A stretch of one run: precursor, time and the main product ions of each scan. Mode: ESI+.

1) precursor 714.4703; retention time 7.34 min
(272.068, 86);(353.266, 999);(354.270, 206);(384.193, 881);(385.197, 267)

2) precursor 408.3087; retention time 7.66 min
(81.019, 999);(94.026, 407);(108.042, 101);(122.058, 86);(136.073, 117)
(150.089, 145);(164.105, 149);(178.120, 163);(192.136, 112);(206.152, 143)
(221.175, 261);(222.179, 53);(236.162, 90);(248.162, 76);(250.178, 876)
(251.181, 158);(266.172, 246);(267.176, 46)

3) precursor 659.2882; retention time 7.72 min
(81.071, 5);(95.086, 15);(119.087, 8);(123.118, 5);(128.083, 6)
(138.056, 8);(184.076, 20);(264.273, 5);(311.264, 5);(391.172, 6)
(659.288, 999)

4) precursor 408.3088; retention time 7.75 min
(81.019, 999);(94.026, 423);(108.042, 115);(122.058, 91);(136.073, 119)
(150.089, 151);(164.105, 172);(178.120, 174);(192.136, 117);(206.152, 154)
(220.167, 46);(221.175, 276);(222.179, 50);(236.162, 91);(248.162, 61)
(250.178, 799);(251.181, 129);(266.172, 129)

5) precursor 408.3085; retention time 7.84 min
(81.019, 999);(94.026, 425);(108.042, 110);(122.058, 94);(136.073, 131)
(150.089, 152);(164.105, 175);(178.120, 165);(184.073, 339);(192.136, 127)
(206.152, 162);(221.175, 180);(236.162, 163);(248.162, 71);(250.178, 790)
(251.181, 126);(264.268, 128);(266.173, 141)

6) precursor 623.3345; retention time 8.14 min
(81.071, 9);(85.076, 17);(95.086, 8);(135.044, 16);(236.241, 9)
(255.099, 15);(278.092, 19);(279.101, 9);(493.198, 25);(494.211, 10)
(511.209, 194);(512.212, 74);(513.223, 9);(623.334, 999)

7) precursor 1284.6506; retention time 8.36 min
(147.117, 40);(215.143, 42);(223.052, 157);(271.205, 58);(279.114, 101)
(335.177, 54);(433.154, 96);(453.123, 84);(509.185, 181);(510.189, 46)
(565.248, 86);(621.311, 999);(622.314, 319)

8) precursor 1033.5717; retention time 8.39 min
(301.140, 90);(413.266, 985);(414.270, 249);(643.292, 999);(644.296, 353)

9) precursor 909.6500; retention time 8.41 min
(184.074, 9);(909.649, 999)

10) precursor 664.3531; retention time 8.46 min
(147.117, 81);(215.143, 59);(223.052, 278);(241.062, 49);(244.997, 51)
(271.205, 80);(279.114, 140);(335.177, 79);(433.154, 123);(453.122, 104)
(509.185, 249);(510.189, 93);(565.248, 120);(566.251, 54);(621.310, 999)
(622.314, 440);(623.317, 53)

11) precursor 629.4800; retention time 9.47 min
(81.072, 52);(95.088, 51);(264.268, 72);(306.125, 67);(319.224, 67)
(362.188, 230);(363.190, 52);(390.373, 105);(418.251, 464);(419.254, 127)
(474.313, 999);(475.316, 337);(530.375, 520);(531.379, 232);(586.438, 491)
(587.442, 256);(612.608, 410);(613.612, 53)

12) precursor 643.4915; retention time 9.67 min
(81.071, 9);(95.086, 9);(110.072, 10);(643.491, 999)

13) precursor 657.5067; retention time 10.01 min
(95.086, 9);(657.506, 999)

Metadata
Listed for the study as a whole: Homo sapiens, Propionibacterium acnes
Acquired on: Q Exactive
Preparation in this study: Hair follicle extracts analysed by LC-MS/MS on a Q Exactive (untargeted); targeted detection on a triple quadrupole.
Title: hair follicles propimycin detection
Repository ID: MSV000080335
